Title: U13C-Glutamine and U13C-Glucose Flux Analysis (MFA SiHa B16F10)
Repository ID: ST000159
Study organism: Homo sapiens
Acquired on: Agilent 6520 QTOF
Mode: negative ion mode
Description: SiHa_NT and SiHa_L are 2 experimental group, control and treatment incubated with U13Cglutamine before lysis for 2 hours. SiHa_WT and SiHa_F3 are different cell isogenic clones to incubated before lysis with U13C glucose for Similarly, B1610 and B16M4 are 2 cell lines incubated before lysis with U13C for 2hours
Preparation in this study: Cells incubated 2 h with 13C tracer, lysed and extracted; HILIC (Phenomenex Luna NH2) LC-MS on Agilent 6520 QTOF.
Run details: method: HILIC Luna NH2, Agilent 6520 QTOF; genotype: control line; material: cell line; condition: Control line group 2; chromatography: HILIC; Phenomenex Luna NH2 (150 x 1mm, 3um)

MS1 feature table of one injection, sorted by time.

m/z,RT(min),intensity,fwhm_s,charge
157.122,33.05,1.6e3,60,-
326.029,33.05,1.4e3,21,2
352.853,33.05,1.1e3,18,-
465.154,33.06,1.5e3,7,-
326.032,33.11,1.3e3,6,-
334.142,33.11,1.1e3,26,-
327.029,33.11,1.1e3,11,-
848.616,33.13,1.3e3,9,-
356.992,33.13,1.0e3,25,-
192.068,33.16,1.1e3,13,-
233.046,33.18,2.5e3,310,-
465.155,33.18,1.4e3,12,-
258.920,33.25,2.2e3,35,-
848.608,33.26,1.3e3,56,1
249.032,33.31,2.2e3,51,-
285.046,33.35,1.7e3,91,-
871.689,33.35,1.1e3,43,-
334.143,33.38,1.0e3,52,-
272.101,33.40,1.3e3,33,-
209.066,33.41,1.2e3,28,-
171.139,33.46,1.6e3,11,-
274.054,33.46,1.0e3,34,-
193.056,33.53,2.1e3,6,-
291.100,33.58,1.2e3,20,-
274.049,33.60,1.0e3,7,-
766.537,33.61,1.0e3,32,-
209.069,33.63,1.1e3,14,-
253.018,33.65,1.5e3,12,-
138.939,33.65,1.1e3,66,-
176.929,33.75,1.4e3,81,-
465.158,33.78,1.4e3,19,-
356.992,33.80,1.0e3,20,-
209.068,33.81,1.1e3,12,-
599.232,33.86,1.7e3,230,-
263.008,33.91,3.1e3,25,-
194.938,33.93,2.6e3,42,-
249.032,33.93,2.2e3,33,-
211.078,33.95,2.2e3,13,-
329.091,33.95,1.8e3,7,-
261.057,33.95,1.1e3,40,-
326.030,33.96,3.3e3,5,-
435.083,33.96,2.7e3,7,-
253.019,33.96,1.7e3,36,-
409.238,33.96,1.0e3,10,-
132.935,34.03,1.2e3,29,-
442.134,34.06,1.2e3,84,-
254.905,34.11,1.3e3,94,-
327.027,34.16,1.2e3,37,-
367.243,34.16,1.2e3,77,-
171.138,34.18,1.1e3,44,-
150.936,34.20,1.1e3,29,-
335.900,34.21,1.4e3,59,-
263.006,34.23,2.8e3,20,1
332.269,34.25,1.2e3,28,-
334.145,34.26,1.1e3,47,-
208.070,34.35,2.3e3,180,-
958.973,34.36,1.2e3,119,-
289.059,34.41,2.3e3,62,1
227.201,34.43,1.6e3,31,-
442.136,34.46,1.1e3,25,-
254.906,34.50,1.0e3,12,-
325.030,34.55,1.7e3,14,-
289.057,34.65,1.8e3,7,-
253.020,34.68,1.5e3,7,-
465.150,34.68,1.4e3,14,-
263.008,34.70,2.6e3,13,-
209.065,34.70,1.1e3,7,-
254.904,34.71,1.1e3,14,-
335.904,34.71,1.0e3,13,-
